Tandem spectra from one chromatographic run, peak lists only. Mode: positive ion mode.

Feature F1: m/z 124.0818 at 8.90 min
{"msms": [[116.9757, 100], [84.0544, 57], [107.0582, 36]]}

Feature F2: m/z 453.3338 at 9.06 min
{"msms": [[453.3318, 100], [187.0368, 61], [216.9214, 15], [284.8192, 14], [184.8898, 11], [90.9773, 10], [205.0463, 9], [237.0357, 9], [342.7829, 9], [385.2934, 9], [188.0501, 8], [228.0186, 8], [266.8297, 7], [451.3867, 7]]}

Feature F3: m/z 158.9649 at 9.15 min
{"msms": [[90.9764, 100], [100.0779, 11], [135.9684, 9], [94.9028, 6], [142.9690, 5], [158.9648, 5]]}

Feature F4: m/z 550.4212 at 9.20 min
{"msms": [[550.4153, 100], [90.9781, 52], [173.1351, 42], [159.1197, 39], [398.2992, 36], [175.1522, 32], [203.1445, 32], [183.1227, 31], [129.0704, 30], [232.1157, 30], [184.8941, 28], [158.1119, 27], [216.9212, 27], [207.0081, 26]]}

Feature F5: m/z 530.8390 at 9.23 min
{"msms": [[226.9507, 100], [158.9645, 64], [90.9772, 53], [80.9476, 20], [191.9035, 20], [75.0376, 13], [291.1923, 12], [169.0136, 11], [317.6890, 11], [132.9842, 10], [486.7886, 10], [135.0016, 9], [369.8244, 9], [511.3872, 9]]}

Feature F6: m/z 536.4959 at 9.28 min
{"msms": [[518.4941, 100], [262.2549, 70], [519.4984, 27], [500.4909, 12], [263.2643, 11], [533.3640, 10], [280.2650, 10], [250.2542, 7], [140.0701, 6], [534.5648, 6], [216.9264, 6], [255.2559, 6], [263.2313, 5], [520.5073, 5]]}

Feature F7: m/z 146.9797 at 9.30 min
{"msms": [[123.9644, 100], [146.9798, 26], [133.9622, 13], [121.9663, 4]]}

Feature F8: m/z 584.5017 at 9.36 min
{"msms": [[584.4948, 100], [283.2646, 91], [299.1394, 71], [284.2644, 35], [90.9771, 21], [581.4657, 20], [300.1405, 19], [266.2555, 19], [184.8906, 17], [582.3659, 16], [248.8668, 16], [149.1305, 14], [167.1398, 14], [190.0194, 13]]}

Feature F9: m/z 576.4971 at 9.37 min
{"msms": [[576.4898, 100], [208.9152, 10], [574.4828, 9], [240.9514, 8], [189.1566, 7], [308.9554, 7], [366.3853, 7], [493.1025, 7], [226.9745, 7], [109.0994, 7], [284.2948, 7], [342.7219, 7], [80.9507, 6], [573.4660, 6]]}

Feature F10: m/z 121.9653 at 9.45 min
{"msms": [[121.9664, 100], [122.0702, 11], [121.0720, 6]]}

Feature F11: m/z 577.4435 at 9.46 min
{"msms": [[577.4479, 100], [575.4193, 27], [265.1789, 14], [313.2700, 10], [200.1449, 7], [306.2073, 6], [504.0110, 6], [508.9444, 6], [297.2879, 6], [129.0875, 6], [269.0959, 6], [310.3262, 6], [436.4800, 6], [297.1426, 6]]}

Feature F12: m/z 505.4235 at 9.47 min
{"msms": [[505.4240, 100], [503.2876, 11], [250.2561, 8], [394.3361, 3], [488.3725, 3], [503.4484, 2], [335.1397, 2], [176.1071, 2], [268.2599, 2], [305.2504, 2], [463.1843, 2], [488.4847, 2], [195.0985, 2], [184.8808, 2]]}

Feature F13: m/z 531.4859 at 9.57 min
{"msms": [[531.4899, 100], [226.9511, 49], [158.9632, 26], [465.1646, 6], [461.0013, 5], [203.1857, 5], [291.7997, 5], [231.9377, 5], [325.9790, 5], [361.0024, 5], [159.9702, 4], [430.3780, 4], [81.0694, 4], [408.3633, 4]]}

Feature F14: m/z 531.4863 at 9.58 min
{"msms": [[531.4846, 100], [226.9513, 18], [90.9761, 5], [158.9727, 4], [352.8022, 2], [461.0466, 2], [200.9508, 2], [484.3208, 2], [207.1854, 2], [461.9417, 2], [165.1644, 2], [491.0311, 2], [515.8080, 1], [319.9926, 1]]}

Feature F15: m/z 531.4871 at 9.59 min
{"msms": [[531.4891, 100], [226.9507, 37], [90.9760, 8], [158.9653, 5], [194.1189, 3], [362.9249, 3], [228.9582, 2], [528.5095, 2], [490.0108, 2], [249.0244, 2], [529.4003, 2], [392.4269, 2], [203.0561, 2], [227.9421, 2]]}

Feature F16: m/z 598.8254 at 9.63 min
{"msms": [[226.9511, 100], [362.9261, 43], [158.9641, 40], [90.9734, 21], [578.5703, 20], [226.9278, 18], [294.9376, 16], [268.9697, 15], [460.9374, 12], [597.3171, 11], [110.1047, 11], [227.9562, 11], [352.8065, 11], [533.4844, 10]]}

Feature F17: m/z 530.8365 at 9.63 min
{"msms": [[226.9524, 100], [158.9628, 17], [90.9768, 12], [227.9557, 6], [486.9863, 5], [241.0255, 4], [228.9595, 4], [226.9164, 4], [465.2296, 4], [190.9012, 3], [222.9767, 3], [381.9847, 3], [366.8923, 3], [158.9883, 3]]}

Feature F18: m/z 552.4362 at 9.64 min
{"msms": [[550.6277, 100], [298.3466, 12], [460.3756, 12], [282.8199, 8], [282.9911, 7], [121.1028, 7], [158.9636, 6], [425.7282, 6], [120.0913, 6], [318.9874, 6], [543.0644, 6], [145.0068, 5], [352.9055, 5], [550.5058, 5]]}

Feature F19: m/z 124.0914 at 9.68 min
{"msms": [[83.0608, 100], [95.9681, 60], [84.0636, 34], [100.9484, 33], [96.0442, 31], [96.0835, 30], [107.0408, 24]]}

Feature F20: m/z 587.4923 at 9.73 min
{"msms": [[299.1400, 100], [326.8179, 81], [545.0092, 73], [585.4979, 61], [584.3830, 59], [454.9880, 54], [567.3441, 53], [518.8216, 51], [216.9222, 49], [521.4092, 47], [585.4082, 47], [90.9768, 46], [306.2797, 46], [549.3937, 44]]}

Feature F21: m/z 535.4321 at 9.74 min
{"msms": [[264.2696, 100], [520.5093, 56], [282.2802, 16], [265.2729, 11], [252.2706, 11], [521.5127, 9], [502.5007, 7], [236.2402, 4], [535.4357, 2]]}

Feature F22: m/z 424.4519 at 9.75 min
{"msms": [[424.4514, 100], [90.9775, 18], [422.2391, 13], [184.8887, 7], [250.1848, 6], [380.9557, 6], [244.8397, 6], [85.0311, 5], [117.9599, 5], [135.0032, 5], [256.2635, 5], [422.2032, 5], [322.1604, 5], [191.1070, 4]]}

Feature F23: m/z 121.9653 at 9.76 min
{"msms": [[121.9674, 100], [100.9482, 9]]}

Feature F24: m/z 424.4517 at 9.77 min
{"msms": [[424.4518, 100], [90.9752, 13], [422.2350, 11], [256.2618, 6], [228.2416, 5], [122.9876, 5], [200.1977, 4], [422.4387, 3], [258.8798, 3], [351.1844, 3], [178.1689, 2], [422.1901, 2], [186.1821, 2], [259.1218, 2]]}

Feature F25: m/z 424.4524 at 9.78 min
{"msms": [[424.4521, 100], [90.9775, 13], [200.2042, 10], [256.2671, 6], [252.8791, 4], [218.9203, 3], [82.9457, 3], [422.2331, 3], [190.9049, 3], [355.9867, 2], [286.8062, 2], [381.2035, 2], [355.0047, 2], [224.0110, 2]]}

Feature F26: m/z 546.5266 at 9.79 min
{"msms": [[264.2686, 100], [546.5189, 92], [265.2718, 30], [243.9473, 22], [253.1717, 21], [90.9788, 20], [252.8761, 17], [191.9082, 16], [276.1008, 14], [252.2644, 13], [265.2328, 13], [283.2760, 13], [203.1821, 13], [263.2577, 12]]}

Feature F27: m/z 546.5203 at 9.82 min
{"msms": [[262.2558, 100], [546.5178, 98], [264.2696, 85], [184.8911, 62], [282.2921, 53], [462.9203, 53], [298.3496, 44], [243.9437, 39], [341.7289, 39], [504.9019, 39], [252.2754, 36], [314.8778, 36], [215.1575, 33], [345.2437, 33]]}

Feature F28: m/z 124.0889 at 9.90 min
{"msms": [[124.0869, 100], [83.0595, 1], [122.0964, 1], [107.0578, 1], [96.0827, 1], [115.9631, 1], [84.0446, 1]]}

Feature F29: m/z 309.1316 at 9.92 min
{"msms": [[309.1314, 100], [90.9749, 21], [307.2321, 11], [240.9711, 10], [91.0581, 8], [125.0136, 8], [307.1540, 8], [195.9707, 5], [221.1156, 5], [307.1848, 5]]}

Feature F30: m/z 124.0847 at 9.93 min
{"msms": [[124.0868, 100], [83.0603, 2], [107.0581, 1]]}

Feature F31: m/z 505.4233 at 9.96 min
{"msms": [[505.4232, 100], [503.2823, 19], [503.3199, 7], [184.8884, 6], [320.8645, 6], [371.0770, 5], [389.8608, 4], [90.9797, 4], [369.0071, 4], [470.3288, 4], [503.1928, 4], [101.0716, 3], [463.0788, 3], [170.0266, 3]]}

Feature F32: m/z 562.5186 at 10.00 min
{"msms": [[562.5142, 100], [559.5214, 72], [226.9511, 42], [158.9648, 29], [559.4777, 26], [560.5198, 24], [560.4666, 21], [559.3795, 19], [204.9670, 13], [329.2540, 11], [94.0662, 10], [493.0379, 10], [560.3923, 10], [326.9366, 10]]}

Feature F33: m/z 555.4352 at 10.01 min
{"msms": [[555.4378, 100], [327.2273, 29], [273.1778, 8], [552.6389, 7], [553.3532, 6], [226.9536, 5], [328.2338, 5], [299.1955, 4], [553.8446, 3], [301.2127, 3], [553.2560, 3], [352.8394, 3], [273.1384, 2], [252.9577, 2]]}

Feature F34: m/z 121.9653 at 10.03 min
{"msms": [[121.9656, 100], [95.0625, 5]]}

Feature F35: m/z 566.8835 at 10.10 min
{"msms": [[226.9515, 100], [158.9648, 36], [362.9257, 35], [90.9751, 33], [430.9169, 28], [264.2383, 27], [282.2741, 11], [301.2931, 10], [227.9587, 10], [263.2357, 9], [294.9407, 9], [169.1168, 8], [300.2906, 8], [99.0751, 8]]}

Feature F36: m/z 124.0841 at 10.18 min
{"msms": [[124.0874, 100], [83.0595, 3], [107.0523, 1], [82.0662, 1], [82.9371, 1]]}

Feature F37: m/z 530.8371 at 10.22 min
{"msms": [[226.9506, 100], [158.9636, 27], [227.9575, 13], [90.9757, 10], [294.9353, 7], [120.9838, 5], [263.1266, 4], [156.9891, 4], [190.9677, 4], [295.0112, 4], [267.0985, 3], [395.9790, 3], [493.0048, 3], [101.0707, 3]]}

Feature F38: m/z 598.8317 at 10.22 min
{"msms": [[226.9522, 100], [90.9766, 56], [362.9291, 44], [158.9620, 30], [294.9375, 27], [227.9578, 17], [184.8891, 15], [233.0341, 12], [343.0060, 11], [595.3732, 11], [299.1234, 10], [430.9078, 10], [120.9868, 9], [345.8989, 9]]}

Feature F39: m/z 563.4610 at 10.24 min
{"msms": [[226.9509, 100], [563.4658, 61], [430.9174, 39], [158.9634, 34], [560.5199, 28], [561.3201, 27], [90.9785, 24], [362.9276, 21], [561.3671, 21], [560.3812, 16], [326.8712, 14], [140.0684, 8], [294.9638, 7], [394.9677, 7]]}

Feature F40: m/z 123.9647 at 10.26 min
{"msms": [[123.9645, 100], [83.0616, 34], [82.9406, 11], [106.0708, 11]]}

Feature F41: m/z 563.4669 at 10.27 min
{"msms": [[563.4651, 100], [561.3253, 17], [560.5181, 12], [226.9528, 10], [561.5205, 6], [560.3642, 6], [158.9667, 5], [294.9418, 4], [229.0378, 4], [561.2729, 4], [228.9655, 4], [263.9680, 3], [560.6604, 3], [132.9819, 3]]}

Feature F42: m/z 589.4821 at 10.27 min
{"msms": [[587.5450, 100], [589.4876, 36], [531.4047, 15], [263.2719, 9], [456.9543, 9], [290.3405, 8], [227.0877, 8], [252.8730, 7], [586.9950, 7], [226.9216, 7], [243.9449, 7], [209.0812, 6], [401.1984, 6], [587.2881, 6]]}

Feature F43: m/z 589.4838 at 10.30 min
{"msms": [[589.4843, 100], [587.5480, 79], [90.9761, 18], [226.9566, 11], [543.3447, 8], [423.1244, 7], [352.8858, 7], [587.8489, 7], [587.4553, 7], [318.9964, 6], [149.0951, 6], [307.2225, 6], [341.9912, 5], [420.8642, 5]]}

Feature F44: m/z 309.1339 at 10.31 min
{"msms": [[309.1306, 100], [90.9760, 14], [172.9788, 12], [107.9690, 10], [143.0907, 8], [307.1914, 7], [151.1469, 6], [175.0063, 6], [293.2193, 6], [145.0812, 6], [140.9726, 5], [242.0778, 5], [258.9869, 4], [163.0521, 4]]}

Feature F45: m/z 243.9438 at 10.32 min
{"msms": [[242.2856, 100], [85.1022, 12], [175.0299, 7], [188.0867, 4], [147.9804, 3], [90.9801, 3], [107.9695, 3]]}

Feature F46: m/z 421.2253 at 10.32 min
{"msms": [[216.9229, 100], [146.9787, 48], [338.0384, 46], [80.9506, 41], [221.0536, 39], [226.9517, 38], [185.0070, 34], [419.2727, 32], [90.9765, 30], [419.2358, 29], [158.9484, 27], [218.9206, 25], [217.0542, 23], [319.1426, 23]]}

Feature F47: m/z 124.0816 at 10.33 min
{"msms": [[83.0573, 100], [121.9647, 70]]}

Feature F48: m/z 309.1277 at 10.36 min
{"msms": [[309.1284, 100], [181.0846, 7], [307.1199, 6], [293.1765, 5], [207.0813, 5], [172.8641, 4], [209.1125, 4], [240.9627, 4], [240.2128, 4], [268.2974, 3], [172.9820, 3]]}

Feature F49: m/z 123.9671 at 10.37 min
{"msms": [[123.9635, 100], [83.0586, 52], [115.9569, 26], [107.0599, 23]]}

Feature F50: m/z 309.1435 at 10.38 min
{"msms": [[90.9792, 100], [240.9718, 74], [169.0493, 67], [195.0476, 67], [307.1788, 62], [241.0016, 60], [253.1047, 60], [241.0432, 57], [147.0905, 55], [181.0975, 52], [293.1743, 48], [172.9741, 45], [247.1130, 45], [307.2135, 45]]}

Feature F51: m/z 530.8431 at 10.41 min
{"msms": [[226.9530, 100], [158.9642, 32], [90.9757, 25], [282.2785, 6], [460.2007, 6], [132.9904, 6], [376.9983, 6], [184.9769, 5], [528.8686, 5], [115.9644, 5], [226.9954, 5], [526.2114, 5], [267.1604, 5], [296.1572, 4]]}

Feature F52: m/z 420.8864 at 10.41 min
{"msms": [[221.0600, 100], [146.9844, 83], [352.9574, 80], [352.0007, 74], [90.9762, 71], [376.9786, 71], [321.1478, 69], [357.1325, 69], [158.9685, 66], [218.9245, 66], [147.0078, 60], [223.1198, 57], [337.0627, 57], [419.2896, 57]]}

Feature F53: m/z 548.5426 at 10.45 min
{"msms": [[548.5500, 100], [264.2658, 60], [236.2354, 55], [298.3475, 53], [530.5278, 39], [252.2657, 34], [265.2704, 33], [546.3723, 29], [90.9823, 24], [226.9478, 24], [545.3530, 23], [504.9444, 21], [140.0647, 19], [158.9597, 19]]}

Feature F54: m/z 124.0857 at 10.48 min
{"msms": [[124.0876, 100], [83.0612, 4], [116.9535, 1], [84.0803, 1]]}

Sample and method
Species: Homo sapiens
Acquired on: impact
Extract: ethanol-water (9:1)
Method: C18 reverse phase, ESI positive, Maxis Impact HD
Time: day 0
Clinical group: healthy
Material: feces
Title: Malawi Legume Study
Repository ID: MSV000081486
